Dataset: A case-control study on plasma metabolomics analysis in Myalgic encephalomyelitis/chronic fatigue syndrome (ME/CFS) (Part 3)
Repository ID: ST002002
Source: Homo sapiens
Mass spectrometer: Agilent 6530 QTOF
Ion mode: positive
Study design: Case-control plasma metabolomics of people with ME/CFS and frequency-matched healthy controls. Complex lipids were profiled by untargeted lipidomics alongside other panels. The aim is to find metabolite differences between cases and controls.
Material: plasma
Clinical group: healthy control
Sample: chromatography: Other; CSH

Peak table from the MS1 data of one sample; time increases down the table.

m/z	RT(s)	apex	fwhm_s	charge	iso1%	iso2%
237.172	152	3.0e3	5	-	-	-
276.200	152	2.5e3	2	-	-	-
346.273	153	8.8e3	4	-	-	-
144.982	154	4.3e3	35	-	-	-
239.148	154	2.8e3	6	-	-	-
140.076	154	2.3e3	11	-	-	-
351.305	155	3.9e3	5	-	-	-
133.140	155	3.5e3	16	-	-	-
391.279	155	2.9e3	5	-	-	-
205.188	155	2.9e3	8	-	-	-
206.089	155	2.5e3	3	-	-	-
354.334	156	3.1e3	6	-	-	-
350.304	156	8.9e3	5	-	-	-
695.144	157	3.9e3	40	1	42	-
283.264	157	3.7e3	6	-	-	-
276.200	157	2.9e3	3	-	-	-
312.360	157	2.5e3	5	-	-	-
228.209	158	4.1e3	5	-	-	-
924.017	158	3.3e3	9	-	-	-
430.385	158	2.5e3	2	-	-	-
510.392	158	3.7e3	4	-	-	-
214.191	158	3.7e3	13	-	-	-
300.146	159	9.5e3	95	-	-	-
250.987	159	7.4e3	22	-	-	-
377.215	159	4.6e3	2	-	-	-
426.200	159	3.7e3	16	-	-	-
168.120	159	2.6e3	4	-	-	-
267.255	160	2.9e3	6	-	-	-
197.175	160	3.2e3	8	-	-	-
440.216	160	2.8e3	23	-	-	-
348.308	161	7.7e3	5	-	-	-
453.228	161	4.9e3	27	1	17	-
214.090	161	4.5e3	7	-	-	-
308.207	161	2.9e3	8	-	-	-
224.131	161	2.4e3	7	-	-	-
228.205	162	4.9e3	17	-	-	-
352.248	162	3.0e3	6	-	-	-
434.171	162	2.9e3	3	-	-	-
239.152	162	2.7e3	3	-	-	-
302.145	162	2.6e3	8	-	-	-
276.197	162	3.7e3	5	-	-	-
322.272	162	2.9e3	4	-	-	-
218.123	162	2.3e3	3	-	-	-
430.387	163	4.5e3	4	-	-	-
214.195	163	3.2e3	4	-	-	-
538.384	163	3.1e3	4	1	37	-
357.299	163	4.1e3	2	-	-	-
523.877	163	3.9e3	7	-	-	-
391.280	163	2.9e3	4	-	-	-
258.099	164	5.8e3	16	-	-	-
380.281	164	5.0e3	3	-	-	-
125.096	165	8.2e3	10	-	-	-
414.319	165	1.1e4	4	-	-	-
166.099	165	5.9e3	38	-	-	-
441.333	165	3.0e3	2	-	-	-
136.072	165	2.4e3	10	-	-	-
174.127	166	3.1e3	3	-	-	-
498.411	166	2.8e3	4	-	-	-
246.242	166	2.8e3	22	-	-	-
214.093	166	2.8e3	2	-	-	-
138.121	167	3.6e3	8	-	-	-
519.362	167	3.0e3	4	-	-	-
224.126	167	2.7e3	4	-	-	-
536.912	167	2.4e3	19	-	-	-
228.107	167	4.0e3	33	-	-	-
153.129	167	2.7e3	5	-	-	-
520.369	168	6.3e3	3	-	-	-
521.369	168	3.6e3	2	-	-	-
214.089	168	3.2e3	10	-	-	-
350.302	168	1.1e4	16	-	-	-
139.120	168	5.6e3	9	-	-	-
355.279	168	4.4e3	4	-	-	-
351.297	168	3.4e3	5	-	-	-
359.314	169	9.3e3	15	-	-	-
376.339	169	9.1e3	6	-	-	-
242.120	169	5.6e3	43	-	-	-
551.928	169	4.3e3	36	-	-	-
348.302	169	4.2e3	4	-	-	-
205.189	169	3.7e3	17	-	-	-
214.194	169	3.6e3	4	-	-	-
518.888	169	2.9e3	9	-	-	-
323.196	169	5.5e3	39	-	-	-
239.151	169	4.2e3	4	-	-	-
383.319	169	2.6e3	14	-	-	-
592.946	169	2.4e3	4	-	-	-
339.288	170	5.5e3	2	-	-	-
430.380	170	4.8e3	2	-	-	-
444.401	170	3.9e3	2	-	-	-
267.254	170	3.4e3	10	-	-	-
458.417	170	5.2e3	3	-	-	-
138.125	170	4.6e3	14	-	-	-
520.885	170	3.6e3	6	-	-	-
237.169	170	2.3e3	5	-	-	-
162.114	171	2.5e3	4	-	-	-
446.413	171	2.4e3	4	-	-	-
240.226	171	4.3e3	10	-	-	-
136.065	171	3.0e3	5	-	-	-
426.200	172	3.4e3	12	-	-	-
924.014	172	3.2e3	18	-	-	-
276.195	172	3.0e3	6	-	-	-
